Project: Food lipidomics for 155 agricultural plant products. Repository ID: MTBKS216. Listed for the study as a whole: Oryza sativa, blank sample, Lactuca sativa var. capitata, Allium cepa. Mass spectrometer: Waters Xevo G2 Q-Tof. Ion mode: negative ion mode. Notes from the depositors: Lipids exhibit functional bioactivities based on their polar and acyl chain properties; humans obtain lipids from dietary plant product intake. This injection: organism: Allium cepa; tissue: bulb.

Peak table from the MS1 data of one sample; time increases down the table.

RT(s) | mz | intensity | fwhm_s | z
376 | 840.647 | 3.5e2 | 8 | 1
377 | 877.644 | 5.6e2 | 5 | -
377 | 219.846 | 4.8e2 | 5 | -
377 | 1126.687 | 1.9e2 | 4 | -
377 | 842.602 | 2.2e2 | 10 | -
377 | 694.461 | 2.1e2 | 5 | -
378 | 1106.718 | 4.4e2 | 4 | -
378 | 160.844 | 1.8e2 | 5 | -
379 | 101.934 | 2.9e2 | 9 | -
379 | 983.765 | 6.4e2 | 4 | -
379 | 1105.748 | 2.8e2 | 3 | -
379 | 586.490 | 1.8e2 | 4 | -
379 | 673.479 | 1.8e2 | 4 | -
380 | 1107.738 | 2.9e2 | 4 | -
380 | 734.471 | 2.6e2 | 4 | 1
380 | 123.055 | 2.2e2 | 3 | -
380 | 830.665 | 2.6e2 | 4 | -
381 | 195.814 | 6.6e2 | 6 | -
381 | 585.488 | 6.6e2 | 5 | -
381 | 691.427 | 5.9e2 | 7 | -
381 | 743.649 | 5.8e2 | 2 | -
381 | 219.849 | 4.0e2 | 3 | -
381 | 1106.782 | 4.0e2 | 3 | -
381 | 670.453 | 6.3e2 | 10 | -
381 | 858.631 | 2.4e2 | 6 | -
381 | 137.010 | 2.2e2 | 4 | -
381 | 636.483 | 2.2e2 | 3 | -
382 | 1126.702 | 3.3e2 | 2 | -
382 | 871.633 | 3.1e2 | 3 | -
382 | 840.635 | 2.7e2 | 2 | -
382 | 698.476 | 2.7e2 | 2 | -
382 | 769.395 | 2.6e2 | 3 | -
382 | 257.818 | 2.7e2 | 2 | -
382 | 857.604 | 1.7e2 | 3 | -
382 | 585.494 | 2.9e2 | 3 | -
382 | 523.508 | 2.7e2 | 3 | -
383 | 672.459 | 3.2e2 | 4 | -
383 | 1012.770 | 3.0e2 | 4 | -
383 | 134.033 | 3.0e2 | 1 | -
383 | 926.613 | 2.8e2 | 4 | -
383 | 726.672 | 2.7e2 | 3 | -
383 | 1074.744 | 3.6e2 | 2 | -
383 | 872.633 | 3.5e2 | 2 | -
383 | 322.715 | 3.4e2 | 6 | -
383 | 148.049 | 2.1e2 | 4 | -
383 | 123.060 | 2.0e2 | 3 | -
383 | 873.650 | 3.5e2 | 2 | -
384 | 844.611 | 4.7e2 | 4 | -
384 | 1073.737 | 2.1e2 | 2 | -
384 | 691.439 | 6.6e2 | 4 | -
384 | 142.887 | 5.8e2 | 2 | -
384 | 870.624 | 5.3e2 | 6 | -
384 | 744.644 | 2.8e2 | 2 | -
384 | 694.450 | 2.3e2 | 2 | -
384 | 162.836 | 2.1e2 | 2 | -
384 | 1008.781 | 6.3e2 | 2 | -
384 | 695.474 | 4.4e2 | 2 | 1
384 | 692.432 | 3.5e2 | 3 | -
384 | 320.724 | 3.2e2 | 2 | -
384 | 261.891 | 2.4e2 | 2 | -
384 | 732.449 | 2.3e2 | 4 | -
385 | 322.708 | 6.3e2 | 2 | -
385 | 1011.778 | 2.9e2 | 2 | -
385 | 160.844 | 2.6e2 | 2 | -
385 | 1034.819 | 3.1e2 | 2 | -
385 | 187.943 | 2.1e2 | 5 | -
385 | 106.041 | 2.0e2 | 2 | -
385 | 324.711 | 1.8e2 | 2 | -
385 | 1008.805 | 4.6e2 | 2 | -
385 | 159.976 | 2.8e2 | 2 | -
386 | 199.805 | 4.8e2 | 4 | -
386 | 672.470 | 4.3e2 | 5 | -
386 | 738.663 | 3.6e2 | 2 | -
386 | 182.834 | 2.4e2 | 2 | -
386 | 769.445 | 2.1e2 | 2 | -
386 | 980.771 | 5.5e2 | 3 | -
386 | 856.599 | 3.4e2 | 3 | -
386 | 181.936 | 2.5e2 | 2 | -
386 | 219.848 | 4.8e2 | 2 | -
387 | 320.719 | 4.7e2 | 5 | -
387 | 124.053 | 2.4e2 | 4 | -
387 | 789.396 | 2.0e2 | 3 | -
387 | 769.429 | 1.7e2 | 2 | -
387 | 767.422 | 2.3e2 | 4 | -
387 | 1034.815 | 3.0e2 | 2 | -
388 | 1225.868 | 3.2e2 | 4 | -
388 | 106.040 | 2.6e2 | 2 | -
388 | 101.940 | 2.5e2 | 2 | -
388 | 144.881 | 3.9e2 | 7 | -
388 | 257.822 | 2.7e2 | 2 | -
388 | 137.010 | 2.5e2 | 3 | -
389 | 219.845 | 5.4e2 | 6 | -
389 | 195.813 | 5.2e2 | 4 | -
389 | 1226.853 | 4.2e2 | 2 | -
389 | 673.482 | 3.1e2 | 2 | -
389 | 221.841 | 4.7e2 | 6 | -
389 | 670.462 | 6.1e2 | 3 | -
389 | 142.880 | 2.6e2 | 4 | -
390 | 694.453 | 4.8e2 | 2 | -
390 | 870.621 | 4.6e2 | 3 | -
390 | 615.532 | 4.2e2 | 2 | -
390 | 136.051 | 3.2e2 | 2 | -
390 | 101.933 | 4.7e2 | 1 | -
390 | 322.717 | 4.6e2 | 2 | -
390 | 187.943 | 2.7e2 | 3 | -
390 | 159.974 | 3.0e2 | 3 | -
390 | 1058.823 | 2.8e2 | 2 | -
391 | 297.874 | 2.4e2 | 2 | -
391 | 1059.821 | 2.1e2 | 7 | -
391 | 670.447 | 6.3e2 | 2 | -
392 | 854.664 | 5.4e2 | 4 | 1
392 | 844.604 | 4.2e2 | 4 | -
392 | 697.475 | 3.9e2 | 3 | -
392 | 137.035 | 2.5e2 | 4 | -
392 | 748.345 | 5.0e2 | 3 | -
392 | 144.882 | 3.9e2 | 8 | -
392 | 656.498 | 3.9e2 | 3 | -
392 | 106.043 | 2.5e2 | 3 | -
393 | 745.493 | 3.3e2 | 5 | -
393 | 692.450 | 2.5e2 | 6 | -
394 | 701.515 | 6.1e2 | 4 | -
394 | 144.922 | 5.1e2 | 5 | -
394 | 765.353 | 4.8e2 | 4 | 1
394 | 705.433 | 4.2e2 | 4 | 1
394 | 159.979 | 4.0e2 | 3 | -
394 | 101.934 | 3.5e2 | 4 | -
394 | 746.492 | 2.9e2 | 4 | -
394 | 134.895 | 2.5e2 | 4 | -
394 | 770.359 | 2.0e2 | 4 | -
394 | 981.766 | 2.0e2 | 5 | -
394 | 674.505 | 1.8e2 | 6 | -
394 | 221.839 | 6.7e2 | 2 | -
394 | 1252.850 | 4.4e2 | 4 | -
394 | 731.390 | 4.3e2 | 3 | -
394 | 697.486 | 2.6e2 | 4 | -
395 | 686.472 | 4.3e2 | 8 | -
395 | 729.395 | 3.9e2 | 5 | -
395 | 740.673 | 3.4e2 | 5 | -
395 | 774.435 | 3.3e2 | 3 | 1
395 | 216.907 | 3.0e2 | 5 | -
395 | 696.462 | 2.6e2 | 4 | -
395 | 174.957 | 1.9e2 | 8 | -
395 | 587.703 | 6.6e2 | 2 | -
395 | 545.495 | 4.5e2 | 8 | -
395 | 587.650 | 4.3e2 | 4 | -
395 | 733.430 | 4.2e2 | 5 | -
395 | 734.451 | 3.4e2 | 4 | -
397 | 142.884 | 3.7e2 | 6 | -
397 | 195.814 | 5.6e2 | 3 | -
398 | 106.041 | 2.3e2 | 5 | -
399 | 182.839 | 3.9e2 | 2 | -
399 | 1008.790 | 3.8e2 | 5 | -
399 | 187.943 | 2.6e2 | 3 | -
399 | 199.804 | 4.6e2 | 6 | -
399 | 102.930 | 3.0e2 | 4 | -
399 | 126.031 | 2.0e2 | 1 | -
400 | 872.635 | 4.8e2 | 4 | 1
400 | 844.585 | 2.5e2 | 4 | -
400 | 263.889 | 2.0e2 | 4 | -
400 | 142.880 | 2.0e2 | 1 | -
400 | 767.419 | 3.1e2 | 3 | -
400 | 694.453 | 2.0e2 | 3 | -
400 | 115.921 | 1.9e2 | 2 | -
400 | 320.716 | 4.1e2 | 11 | -
400 | 144.886 | 3.6e2 | 4 | -
401 | 137.031 | 2.4e2 | 3 | -
401 | 569.493 | 2.4e2 | 3 | -
401 | 858.621 | 2.2e2 | 3 | -
401 | 120.058 | 1.8e2 | 2 | -
401 | 697.486 | 4.6e2 | 1 | -
401 | 793.431 | 2.4e2 | 2 | -
401 | 1009.806 | 2.3e2 | 2 | -
401 | 134.037 | 1.8e2 | 5 | -
402 | 789.405 | 5.6e2 | 2 | -
402 | 144.876 | 3.9e2 | 3 | -
402 | 1036.816 | 5.4e2 | 2 | -
402 | 219.845 | 4.9e2 | 5 | -
402 | 645.566 | 2.0e2 | 2 | -
402 | 872.635 | 5.0e2 | 2 | -
402 | 913.702 | 4.5e2 | 2 | -
402 | 146.877 | 2.9e2 | 2 | -
402 | 769.426 | 2.5e2 | 1 | -
402 | 789.387 | 2.6e2 | 2 | -
403 | 673.464 | 2.8e2 | 4 | -
403 | 121.041 | 1.9e2 | 3 | -
403 | 263.885 | 1.9e2 | 3 | -
403 | 697.476 | 3.3e2 | 6 | 1
403 | 1092.760 | 3.6e2 | 2 | -
404 | 914.700 | 3.8e2 | 2 | -
404 | 199.807 | 3.3e2 | 5 | -
404 | 871.627 | 2.6e2 | 3 | -
404 | 644.563 | 1.9e2 | 3 | -
404 | 789.400 | 1.9e2 | 2 | -
404 | 144.882 | 5.0e2 | 1 | -
404 | 870.605 | 3.5e2 | 2 | 1
404 | 123.056 | 3.4e2 | 2 | -
404 | 694.448 | 3.3e2 | 3 | -
404 | 1008.793 | 1.9e2 | 3 | -
404 | 873.635 | 2.5e2 | 1 | -
404 | 1132.779 | 2.1e2 | 3 | -
404 | 672.467 | 3.4e2 | 3 | -
404 | 261.891 | 2.0e2 | 3 | -
405 | 1036.811 | 5.5e2 | 2 | -
405 | 216.909 | 1.8e2 | 4 | -
405 | 221.841 | 3.6e2 | 3 | -
405 | 727.402 | 2.0e2 | 2 | -
405 | 197.806 | 6.2e2 | 3 | -
406 | 137.009 | 2.3e2 | 2 | -
406 | 123.058 | 3.3e2 | 1 | -
406 | 320.718 | 3.1e2 | 5 | -
406 | 322.707 | 2.5e2 | 2 | -
406 | 127.050 | 2.4e2 | 2 | -
407 | 322.723 | 2.7e2 | 2 | -
407 | 195.809 | 4.6e2 | 3 | -
407 | 793.409 | 2.6e2 | 2 | -
407 | 637.501 | 2.6e2 | 1 | -
407 | 288.752 | 2.1e2 | 1 | -
408 | 685.554 | 4.2e2 | 1 | -
408 | 696.462 | 2.1e2 | 3 | -
408 | 197.804 | 5.8e2 | 3 | -
408 | 148.049 | 2.4e2 | 4 | -
408 | 137.033 | 2.3e2 | 3 | -
408 | 767.407 | 2.6e2 | 2 | -
408 | 763.508 | 2.6e2 | 2 | -
408 | 159.977 | 2.1e2 | 2 | -
409 | 199.804 | 3.4e2 | 3 | -
409 | 322.712 | 3.4e2 | 3 | -
409 | 699.496 | 2.6e2 | 2 | -
409 | 162.840 | 1.9e2 | 3 | -
409 | 263.884 | 1.8e2 | 2 | -
409 | 142.886 | 3.0e2 | 2 | -
409 | 195.811 | 4.1e2 | 1 | -
409 | 756.446 | 1.9e2 | 3 | -
409 | 182.837 | 2.0e2 | 4 | -
410 | 857.681 | 3.3e2 | 3 | -
410 | 685.550 | 3.2e2 | 2 | -
410 | 587.509 | 4.4e2 | 2 | -
410 | 694.452 | 2.7e2 | 2 | -
410 | 699.484 | 2.6e2 | 5 | -
410 | 134.034 | 2.3e2 | 6 | -
410 | 320.715 | 4.7e2 | 2 | -
411 | 673.463 | 2.8e2 | 3 | -
411 | 201.956 | 2.2e2 | 2 | -
411 | 673.479 | 2.7e2 | 3 | -
411 | 480.484 | 5.0e2 | 2 | -
411 | 791.410 | 4.4e2 | 3 | -
411 | 195.812 | 4.9e2 | 2 | -
411 | 767.413 | 4.3e2 | 2 | -
411 | 221.842 | 3.4e2 | 2 | -
411 | 255.821 | 3.0e2 | 1 | -
412 | 142.882 | 4.0e2 | 3 | -
412 | 692.427 | 3.0e2 | 2 | -
412 | 123.055 | 2.5e2 | 6 | -
412 | 101.930 | 2.2e2 | 2 | -
412 | 842.595 | 6.4e2 | 2 | -
412 | 789.403 | 3.0e2 | 3 | -
413 | 672.454 | 2.6e2 | 1 | -
413 | 1086.847 | 2.4e2 | 1 | -
413 | 322.709 | 4.9e2 | 3 | -
413 | 697.476 | 3.4e2 | 2 | -
413 | 870.630 | 2.9e2 | 2 | -
413 | 123.059 | 2.6e2 | 2 | -
414 | 219.844 | 5.9e2 | 4 | -
414 | 148.051 | 2.0e2 | 3 | -
414 | 587.514 | 2.7e2 | 1 | -
414 | 322.715 | 4.0e2 | 4 | -
414 | 1087.832 | 1.9e2 | 2 | -
415 | 130.039 | 1.8e2 | 3 | -
415 | 692.432 | 4.7e2 | 4 | -
415 | 842.597 | 3.3e2 | 2 | -
415 | 697.480 | 2.4e2 | 2 | -
415 | 101.934 | 1.9e2 | 2 | -
415 | 767.404 | 2.9e2 | 2 | -
415 | 257.821 | 2.3e2 | 2 | -
416 | 261.889 | 3.3e2 | 2 | -
416 | 872.638 | 3.8e2 | 4 | 1
416 | 790.406 | 3.3e2 | 2 | -
416 | 299.866 | 2.2e2 | 3 | -
416 | 142.879 | 5.2e2 | 2 | -
416 | 219.847 | 4.5e2 | 3 | -
416 | 324.709 | 2.0e2 | 2 | -
416 | 694.458 | 2.8e2 | 2 | -
416 | 124.048 | 2.0e2 | 3 | -
417 | 672.457 | 4.0e2 | 2 | -
417 | 587.506 | 4.2e2 | 1 | -
417 | 1060.845 | 2.6e2 | 2 | -
417 | 187.939 | 2.6e2 | 2 | -
418 | 199.805 | 5.5e2 | 3 | -
418 | 697.489 | 3.6e2 | 2 | -
418 | 842.580 | 2.8e2 | 3 | -
418 | 673.475 | 2.6e2 | 4 | -
418 | 157.929 | 2.2e2 | 2 | -
418 | 694.431 | 2.1e2 | 3 | -
418 | 696.478 | 2.0e2 | 3 | -
418 | 106.036 | 2.5e2 | 3 | -
418 | 870.619 | 2.4e2 | 2 | -
418 | 1061.815 | 2.2e2 | 2 | -
418 | 1445.942 | 1.9e2 | 2 | -
419 | 101.934 | 2.0e2 | 2 | -
419 | 643.563 | 2.3e2 | 2 | -
420 | 139.007 | 2.3e2 | 2 | -
420 | 672.460 | 4.2e2 | 1 | -
420 | 137.035 | 2.2e2 | 2 | -
420 | 611.506 | 1.8e2 | 4 | -
420 | 768.411 | 1.8e2 | 3 | -
421 | 870.612 | 4.2e2 | 2 | -
421 | 324.710 | 2.9e2 | 3 | -
421 | 641.556 | 4.5e2 | 3 | -
421 | 219.847 | 4.0e2 | 6 | -
421 | 123.054 | 2.7e2 | 7 | -
421 | 685.558 | 2.7e2 | 5 | -
421 | 652.511 | 2.5e2 | 4 | -
422 | 1036.843 | 5.8e2 | 3 | -
422 | 651.516 | 4.6e2 | 5 | -
422 | 700.567 | 4.2e2 | 5 | -
422 | 187.941 | 3.7e2 | 3 | -
422 | 872.643 | 3.0e2 | 4 | -
422 | 144.921 | 2.3e2 | 5 | -
422 | 127.053 | 2.8e2 | 2 | -
422 | 713.496 | 2.8e2 | 3 | -
422 | 697.474 | 2.7e2 | 5 | -
422 | 776.379 | 2.3e2 | 4 | -
424 | 573.526 | 5.3e2 | 4 | -
424 | 777.524 | 4.8e2 | 6 | -
424 | 162.838 | 4.0e2 | 5 | -
424 | 738.440 | 2.0e2 | 3 | -
424 | 1448.965 | 1.7e2 | 3 | -
425 | 1036.820 | 1.9e2 | 3 | -
425 | 695.469 | 5.9e2 | 7 | -
425 | 793.389 | 3.0e2 | 3 | -
425 | 134.036 | 2.3e2 | 3 | -
425 | 144.881 | 4.2e2 | 9 | -
425 | 124.054 | 2.8e2 | 3 | -
425 | 195.811 | 6.4e2 | 6 | -
425 | 261.893 | 2.0e2 | 2 | -
426 | 322.716 | 5.5e2 | 5 | -
426 | 159.976 | 5.4e2 | 2 | -
426 | 324.710 | 2.6e2 | 2 | -
426 | 694.455 | 3.4e2 | 2 | -
426 | 672.474 | 3.1e2 | 4 | -
426 | 493.498 | 2.1e2 | 1 | -
427 | 120.060 | 3.2e2 | 2 | -
427 | 159.971 | 2.2e2 | 2 | -
427 | 106.040 | 2.2e2 | 3 | -
427 | 197.811 | 6.3e2 | 5 | -
427 | 199.804 | 4.4e2 | 3 | -
427 | 692.433 | 3.3e2 | 3 | -
427 | 697.491 | 2.8e2 | 2 | -
428 | 195.808 | 4.7e2 | 4 | -
428 | 694.460 | 4.7e2 | 1 | -
428 | 1447.971 | 4.0e2 | 2 | -
428 | 696.474 | 1.8e2 | 5 | -
428 | 201.956 | 1.8e2 | 3 | -
428 | 870.632 | 3.4e2 | 1 | -
428 | 123.055 | 2.7e2 | 3 | -
428 | 124.050 | 3.4e2 | 4 | -
429 | 1448.964 | 4.4e2 | 2 | 1
429 | 101.936 | 2.0e2 | 2 | -
429 | 216.910 | 2.0e2 | 3 | -
430 | 1088.856 | 5.8e2 | 3 | -
430 | 672.455 | 2.6e2 | 2 | -
430 | 134.039 | 1.8e2 | 3 | -
430 | 697.474 | 3.7e2 | 6 | -
430 | 135.045 | 3.3e2 | 2 | -
430 | 1089.867 | 6.0e2 | 4 | -
430 | 692.448 | 3.8e2 | 2 | -
430 | 101.932 | 2.6e2 | 2 | -
431 | 1449.029 | 3.2e2 | 2 | -
431 | 106.041 | 2.5e2 | 5 | -
431 | 257.822 | 1.7e2 | 3 | -
431 | 320.714 | 4.2e2 | 6 | -
431 | 1447.986 | 2.9e2 | 3 | -
431 | 872.645 | 2.2e2 | 3 | -
431 | 1447.948 | 4.1e2 | 2 | -
431 | 255.823 | 2.2e2 | 2 | -
432 | 1088.874 | 4.5e2 | 2 | -
432 | 732.457 | 2.6e2 | 1 | -
432 | 123.053 | 3.6e2 | 1 | -
432 | 162.838 | 2.1e2 | 1 | -
432 | 615.525 | 5.3e2 | 1 | -
433 | 871.624 | 3.4e2 | 2 | -
433 | 142.883 | 3.3e2 | 4 | -
433 | 139.006 | 2.2e2 | 3 | -
433 | 195.808 | 4.1e2 | 3 | -
433 | 199.806 | 3.2e2 | 3 | -
433 | 694.448 | 2.4e2 | 3 | -
433 | 187.941 | 2.4e2 | 4 | -
433 | 324.716 | 2.4e2 | 2 | -
434 | 133.039 | 2.6e2 | 2 | -
434 | 698.485 | 2.1e2 | 1 | -
434 | 1063.856 | 3.1e2 | 3 | -
434 | 182.839 | 2.6e2 | 2 | -
434 | 159.983 | 1.9e2 | 2 | -
434 | 144.924 | 1.8e2 | 3 | -
435 | 767.426 | 2.7e2 | 4 | -
435 | 697.492 | 3.9e2 | 2 | -
435 | 1448.978 | 3.4e2 | 2 | -
435 | 142.880 | 2.0e2 | 2 | -
435 | 150.067 | 1.8e2 | 3 | -
436 | 127.051 | 2.6e2 | 6 | -
